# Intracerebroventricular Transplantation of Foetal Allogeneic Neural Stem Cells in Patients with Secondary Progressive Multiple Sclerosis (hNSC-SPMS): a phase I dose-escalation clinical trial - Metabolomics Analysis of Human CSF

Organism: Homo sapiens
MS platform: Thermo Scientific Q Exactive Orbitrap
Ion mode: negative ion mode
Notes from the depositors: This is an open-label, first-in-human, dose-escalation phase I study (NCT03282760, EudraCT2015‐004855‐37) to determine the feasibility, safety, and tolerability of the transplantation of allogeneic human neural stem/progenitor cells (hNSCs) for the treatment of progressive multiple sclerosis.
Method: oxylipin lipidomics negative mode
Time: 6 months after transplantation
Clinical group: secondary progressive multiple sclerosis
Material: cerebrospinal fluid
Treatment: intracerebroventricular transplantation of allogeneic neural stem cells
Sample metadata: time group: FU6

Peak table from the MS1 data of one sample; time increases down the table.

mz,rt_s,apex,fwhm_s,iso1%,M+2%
165.0549,111,4.8e4,5,-,-
158.0716,111,3.4e4,32,-,-
225.0074,112,1.7e5,4,-,-
107.0351,112,1.2e5,27,-,-
146.0715,112,8.5e4,66,-,-
138.0663,112,8.2e4,68,-,-
186.0780,112,5.3e4,24,-,-
131.0432,112,2.8e4,26,-,-
174.0773,112,2.8e4,29,-,-
240.9110,112,1.9e4,20,-,-
217.1093,112,1.1e5,64,-,-
215.0930,112,7.1e4,83,-,-
147.9203,112,6.0e4,98,-,-
185.0817,112,5.5e4,111,-,-
204.1140,112,4.9e4,66,-,-
165.0186,112,4.8e4,44,-,-
134.0714,112,4.2e4,69,-,-
244.1205,112,3.6e4,26,-,-
245.1042,112,3.6e4,66,-,-
183.0664,112,3.1e4,41,-,-
200.0936,112,3.0e4,26,-,-
226.0069,112,2.5e4,2,-,-
202.0983,112,5.3e4,67,-,-
133.0589,112,2.0e4,4,-,-
191.0934,113,1.0e5,65,-,-
146.9225,113,8.1e4,39,-,-
236.0930,113,3.4e4,7,-,-
219.1250,113,3.4e4,60,-,-
147.9567,113,3.4e4,82,-,-
234.1249,113,3.6e4,65,-,-
275.1517,113,2.6e4,57,-,-
121.0589,113,2.5e4,33,-,-
210.0782,113,2.2e4,8,-,-
193.9263,114,8.4e4,80,-,-
191.9468,114,4.5e4,122,-,-
209.0789,114,2.4e4,3,-,-
169.0504,114,2.2e4,43,-,-
118.0498,115,5.5e4,66,-,-
176.0922,115,4.6e4,60,-,-
236.1406,115,4.4e4,65,-,-
193.1091,115,4.1e4,62,-,-
154.0977,115,3.8e4,65,-,-
175.8610,115,2.2e4,17,-,-
117.9275,115,2.9e5,140,9,-
149.9360,115,1.0e5,117,-,-
118.9257,115,7.9e4,56,-,-
224.0313,115,4.3e4,2,-,-
194.9239,115,2.8e4,74,-,-
136.9314,115,2.3e4,32,-,-
180.1136,115,2.1e4,11,-,-
114.9329,115,8.7e4,128,-,-
127.0390,115,3.7e4,101,-,-
144.9225,116,5.0e4,95,-,-
157.0862,116,1.8e5,9,11,-
243.0182,116,4.7e4,4,-,-
225.0739,117,2.9e4,4,-,-
118.9257,117,7.5e4,7,-,-
132.9224,117,6.7e4,76,-,-
136.8936,119,3.8e4,66,-,-
112.9980,119,2.7e4,120,-,-
328.9042,119,1.9e4,22,-,-
216.8536,121,4.3e4,86,-,-
199.0972,121,6.5e4,45,-,-
155.1069,121,4.2e4,6,-,-
583.2570,121,3.7e4,2,-,-
213.0773,122,3.7e4,45,-,-
587.9793,122,1.9e4,19,-,-
288.0896,122,2.4e4,2,-,-
224.0928,123,2.5e4,21,-,-
297.1346,124,4.9e4,9,-,-
343.1401,124,4.4e4,5,-,-
273.0985,125,4.2e4,23,-,-
197.0816,126,2.7e4,41,-,-
249.9783,126,1.7e5,9,-,-
543.2821,127,2.3e4,2,-,-
168.8355,127,2.0e4,15,-,-
226.9973,127,3.2e4,73,-,-
221.9831,127,2.3e4,7,-,-
377.9511,129,2.4e4,5,-,-
243.1239,129,9.0e4,13,-,-
345.1559,129,8.4e4,5,-,-
359.9462,129,8.1e4,6,-,-
291.9032,129,5.7e4,5,-,-
311.9607,129,4.6e4,8,-,-
261.1356,129,3.7e4,50,-,-
285.1348,129,2.9e4,22,-,-
141.0911,129,2.2e4,63,-,-
313.1296,129,2.2e4,22,-,-
324.9252,129,2.2e4,3,-,-
220.9756,129,1.4e5,4,-,-
419.9776,129,9.5e4,4,31,46
310.9316,129,8.8e4,4,-,-
307.9322,129,4.3e4,4,-,-
168.1022,129,4.2e4,99,-,-
209.0667,129,2.9e4,9,-,-
309.9327,129,2.9e4,3,-,-
306.9310,129,2.8e4,3,-,-
327.1452,129,2.3e4,21,-,-
357.1559,129,2.1e4,14,-,-
262.9705,129,2.0e4,4,-,-
255.0109,130,2.3e5,4,-,-
211.0461,130,2.1e5,3,-,-
431.9617,130,1.9e5,4,21,-
281.0102,130,1.6e5,4,-,-
382.0056,130,1.4e5,3,27,-
451.9885,130,1.3e5,3,22,-
167.0369,130,1.1e5,22,-,-
307.9481,130,1.0e5,4,-,-
254.9370,130,9.0e4,4,-,-
289.9062,130,8.7e4,5,-,-
253.0152,130,8.6e4,4,-,-
166.0434,130,7.6e4,12,-,-
247.9634,130,7.6e4,5,-,-
407.9845,130,6.9e4,4,-,-
355.0475,130,6.3e4,4,-,-
227.0157,130,6.0e4,4,-,-
151.0055,130,5.7e4,5,-,-
267.9642,130,5.5e4,4,-,-
224.0314,130,5.4e4,4,-,-
308.9307,130,5.2e4,4,-,-
241.1084,130,4.5e4,38,-,-
223.9739,130,4.5e4,4,-,-
278.9946,130,4.2e4,5,-,-
304.9328,130,3.9e4,4,-,-
441.9594,130,3.6e4,3,-,-
256.9337,130,3.4e4,4,-,-
496.0147,130,3.3e4,4,-,-
246.9669,130,2.5e4,4,-,-
229.0115,130,2.4e4,3,-,-
256.2365,130,2.4e4,39,-,-
305.9692,130,2.2e4,2,-,-
593.3356,130,6.7e4,2,-,-
375.0536,130,5.5e4,3,-,-
265.9653,130,4.8e4,4,-,-
499.9498,130,4.5e4,4,-,-
349.9174,130,4.3e4,5,-,-
591.3195,130,3.7e4,2,-,-
279.0310,130,3.5e4,4,-,-
381.0266,130,3.3e4,4,-,-
255.1242,130,3.3e4,25,-,-
315.9201,130,3.1e4,4,-,-
211.0974,130,3.0e4,34,-,-
315.9295,130,2.9e4,6,-,-
300.9343,130,2.6e4,5,-,-
266.9627,130,2.6e4,3,-,-
256.0097,130,2.5e4,2,-,-
150.0120,130,2.5e4,7,-,-
326.9258,130,2.4e4,4,-,-
272.9738,130,2.3e4,3,-,-
307.9845,130,1.9e5,6,-,-
301.9319,130,7.9e4,6,-,-
227.0927,130,5.1e4,30,-,-
345.9588,130,3.0e4,8,-,-
315.1453,130,2.6e4,23,-,-
293.9689,130,2.3e4,5,-,-
324.0158,130,1.9e4,4,-,-
299.9349,131,2.0e5,6,-,-
541.2661,131,1.9e5,2,30,-
281.9687,131,8.7e4,7,-,-
118.9257,131,7.4e4,6,-,-
322.0000,131,3.6e4,6,-,-
271.1191,131,3.6e4,29,-,-
335.8888,131,3.5e4,5,-,-
225.1131,131,3.2e4,34,-,-
185.0423,131,2.3e4,75,-,-
265.9743,131,2.0e4,6,-,-
355.9877,131,1.1e5,6,19,-
310.9632,131,9.3e4,6,-,-
135.0442,131,6.9e4,149,-,-
307.9689,131,4.6e4,5,-,-
137.0234,131,3.9e4,51,-,-
169.0863,131,3.6e4,82,-,-
299.1504,131,3.5e4,24,-,-
255.1143,131,3.4e4,4,-,-
197.1178,131,2.4e4,92,-,-
308.9838,131,2.3e4,4,-,-
371.1715,131,2.1e4,13,-,-
311.1504,131,2.1e4,14,-,-
213.1130,132,5.2e4,28,-,-
422.0711,132,4.3e4,2,-,-
241.2173,132,2.0e4,21,-,-
348.0339,132,3.2e4,3,-,-
185.0998,132,2.3e4,2,-,-
329.9731,132,2.2e4,2,-,-
287.1509,133,2.1e4,34,-,-
138.0187,134,6.7e4,5,-,-
168.9886,134,2.7e4,15,-,-
103.9189,134,6.0e4,71,-,-
118.9257,134,6.5e4,8,-,-
214.1447,134,4.1e4,4,-,-
297.2439,134,3.3e4,139,-,-
155.0705,134,3.0e4,99,-,-
539.2503,135,8.8e4,2,37,-
273.1353,135,3.4e4,52,-,-
125.0961,135,3.2e4,14,-,-
283.1191,135,2.7e4,26,-,-
167.0706,135,2.4e4,38,-,-
329.9274,135,3.0e5,3,-,-
535.9970,135,2.5e5,2,39,26
277.0159,135,2.4e5,3,-,-
242.0377,135,1.8e5,3,-,-
287.0448,135,1.7e5,2,-,-
226.0066,135,1.6e5,3,-,-
243.0358,135,1.4e5,3,-,-
227.0043,135,1.2e5,2,-,-
279.0129,135,1.1e5,3,-,-
485.9779,135,1.1e5,3,28,-
340.9649,135,9.0e4,2,-,-
343.9621,135,8.6e4,3,-,-
365.9040,135,8.3e4,3,-,-
459.9991,135,7.7e4,3,-,-
367.9010,135,7.1e4,3,-,-
291.0161,135,7.1e4,3,-,-
296.9590,135,6.7e4,2,-,-
207.9309,135,6.6e4,67,-,-
309.0142,135,5.2e4,2,-,-
330.9267,135,4.9e4,2,-,-
331.0711,135,4.2e4,2,-,-
167.0194,135,4.0e4,4,-,-
507.9597,135,3.8e4,2,-,-
319.1666,135,3.7e4,2,-,-
171.9461,135,3.6e4,70,-,-
278.0145,135,3.5e4,2,-,-
333.9337,135,3.4e4,2,-,-
389.9389,135,3.3e4,2,-,-
324.9919,135,3.2e4,2,-,-
743.1405,135,3.0e4,93,71,64
154.9953,135,2.7e4,62,-,-
645.1306,135,2.7e4,12,-,-
330.9360,135,2.5e4,1,-,-
323.9619,135,2.2e4,1,-,-
339.9561,136,2.5e5,3,15,11
331.9244,136,1.3e5,3,-,-
311.0030,136,1.0e5,3,-,-
143.0704,136,9.3e4,150,-,-
510.1196,136,7.8e4,144,-,-
285.0037,136,5.4e4,2,-,-
228.9939,136,5.4e4,3,-,-
257.1035,136,4.8e4,30,-,-
209.0790,136,4.6e4,14,-,-
331.0093,136,4.4e4,3,-,-
132.9907,136,4.3e4,3,-,-
298.9544,136,3.5e4,2,-,-
383.9831,136,2.9e4,3,-,-
294.9586,136,2.9e4,1,-,-
283.0866,136,2.9e4,2,-,-
297.9565,136,2.9e4,2,-,-
342.9642,136,2.9e4,2,-,-
199.0220,136,2.6e4,61,-,-
236.9122,136,2.4e4,70,-,-
281.1396,136,2.1e4,12,-,-
171.1019,136,2.2e5,36,11,-
551.1485,136,4.1e4,77,-,-
730.1800,136,3.7e4,84,70,-
231.9315,136,3.1e4,144,-,-
335.9610,136,3.0e4,10,-,-
267.0726,136,2.8e4,97,-,-
213.0377,136,2.3e4,31,-,-
145.9662,136,2.2e4,55,-,-
301.1663,136,2.1e4,30,-,-
572.1126,136,2.0e4,79,-,-
187.0970,136,2.4e5,15,11,-
235.9261,136,1.1e5,71,-,-
145.0861,136,6.7e4,70,-,-
223.3761,136,4.6e4,5,-,-
222.6783,136,3.5e4,3,-,-
269.1398,136,2.7e4,29,-,-
329.1611,136,2.6e4,31,-,-
341.1608,136,2.3e4,17,-,-
270.2158,136,2.3e4,88,-,-
234.9112,136,2.2e4,14,-,-
335.9168,136,2.0e4,62,-,-
343.1765,136,2.0e4,14,-,-
304.9925,136,1.9e4,75,-,-
222.6826,137,2.9e4,5,-,-
263.0088,137,2.6e4,66,-,-
179.9356,137,3.2e4,71,-,-
200.9488,137,2.4e4,46,-,-
183.9124,137,2.2e4,6,-,-
409.2235,137,1.9e4,2,-,-
245.1396,138,3.8e4,15,-,-
231.9675,138,2.3e4,49,-,-
525.2710,138,2.2e4,2,-,-
316.0752,138,2.0e4,81,-,-
153.0912,138,3.6e4,28,-,-
261.5395,139,4.3e4,2,-,-
232.9884,139,3.3e4,71,-,-
104.9267,139,2.4e4,65,-,-
556.0565,139,2.3e4,2,-,-
260.6565,139,2.3e4,3,-,-
361.0236,139,7.4e4,3,-,-
351.1306,139,6.2e4,3,-,-
259.0829,139,5.1e4,5,-,-
341.0650,139,4.8e4,3,-,-
239.0905,139,3.4e4,16,-,-
329.0737,139,3.1e4,3,-,-
243.0880,139,3.0e4,4,-,-
283.1555,139,2.8e4,17,-,-
480.0586,139,2.7e4,2,-,-
528.0193,139,2.2e4,2,-,-
351.0684,139,2.0e4,2,-,-
297.0753,139,2.6e5,3,-,-
406.0211,139,1.0e5,3,23,-
299.0722,139,1.0e5,3,-,-
385.9637,139,8.1e4,4,-,-
506.0371,139,8.1e4,3,25,-
150.9878,139,7.4e4,3,-,-
364.0217,139,6.2e4,3,-,-
405.1920,139,4.9e4,2,-,-
395.9922,139,4.5e4,3,-,-
576.1163,139,4.5e4,2,-,-
387.9606,139,4.4e4,4,-,-
323.0544,139,4.1e4,3,-,-
303.1455,139,4.0e4,4,-,-
363.0239,139,2.8e4,3,-,-
404.0418,139,2.8e4,3,-,-
329.1763,139,2.8e4,2,-,-
487.1833,139,2.6e4,2,-,-
350.9947,139,2.5e4,2,-,-
315.0847,139,2.1e4,2,-,-
143.0339,139,2.0e4,28,-,-
377.0676,139,2.0e4,2,-,-
301.0061,140,1.1e5,4,-,-
286.9700,140,3.0e4,84,-,-
302.0053,140,2.4e4,2,-,-
282.9951,140,2.2e4,3,-,-
300.0256,140,8.6e4,3,-,-
301.0235,140,6.7e4,4,-,-
353.0140,140,3.2e4,3,-,-
305.0886,140,2.7e4,5,-,-
257.1397,141,6.1e4,19,-,-
292.9954,141,2.2e4,2,-,-
168.0659,141,2.1e4,60,-,-
573.1095,141,2.5e4,87,-,-
189.9564,141,2.5e4,55,-,-
290.9407,141,2.3e4,54,-,-
407.2079,142,1.7e5,2,22,-
331.1919,142,3.5e4,2,-,-
412.1617,143,4.7e4,4,-,-
369.1744,143,2.2e4,2,-,-
428.0930,144,3.8e4,4,-,-
541.2661,144,2.9e4,2,-,-
178.9933,144,2.3e4,61,-,-
411.1583,145,2.1e5,5,-,-
413.1552,145,6.9e4,3,-,-
227.1287,145,5.1e4,46,-,-
232.9978,145,4.9e4,142,-,-
239.9031,145,4.6e4,70,-,-
465.2133,145,2.4e4,4,-,-
340.9640,145,1.2e5,3,22,34
343.9620,145,1.0e5,3,-,-
485.9779,145,1.0e5,3,24,-
498.0938,145,5.3e4,89,-,-
329.9274,145,4.3e4,3,-,-
331.0711,145,4.3e4,2,-,-
369.8978,145,4.2e4,3,-,-
594.1236,145,3.4e4,137,-,-
339.9561,145,3.4e4,2,-,-
357.9668,145,3.4e4,2,-,-
500.0906,145,2.6e4,85,-,-
507.9596,145,2.6e4,2,-,-
344.9606,145,2.6e4,2,-,-
447.0828,145,2.4e4,75,-,-
425.9153,145,2.3e4,3,-,-
332.9327,145,2.1e4,2,-,-
149.0599,145,2.0e4,26,-,-
365.9040,145,2.3e5,3,18,74
226.0065,145,2.1e5,3,-,-
242.0378,145,1.7e5,3,-,-
375.9329,145,1.7e5,3,22,44
227.0042,145,1.5e5,3,-,-
385.9618,145,1.5e5,3,17,-
291.0161,145,1.5e5,3,-,-
243.0357,145,1.4e5,2,-,-
277.0158,145,1.3e5,3,-,-
357.0080,145,1.3e5,3,16,19
331.0091,145,1.0e5,2,-,-
287.0448,145,9.6e4,3,-,-
223.3746,145,8.2e4,2,-,-
222.6797,145,7.8e4,2,-,-
383.9825,145,6.4e4,3,-,-
279.0129,145,5.7e4,3,-,-
309.0141,145,5.5e4,2,-,-
330.9354,145,4.6e4,3,-,-
459.9992,145,4.3e4,2,-,-
465.1107,145,3.9e4,95,-,-
283.0862,145,3.7e4,3,-,-
447.0645,145,3.0e4,23,-,-
333.9336,145,2.9e4,2,-,-
355.0286,145,2.4e4,2,-,-
352.9866,145,2.3e4,1,-,-
285.0657,145,2.2e4,66,-,-
269.0343,145,2.0e4,1,-,-
185.1177,146,1.2e5,114,-,-
235.9445,146,1.1e5,69,-,-
145.9298,146,5.6e4,19,-,-
511.1168,146,2.6e4,95,-,-
405.9255,146,2.3e4,3,-,-
584.1390,146,2.1e4,84,-,-
285.9426,146,2.0e4,62,-,-
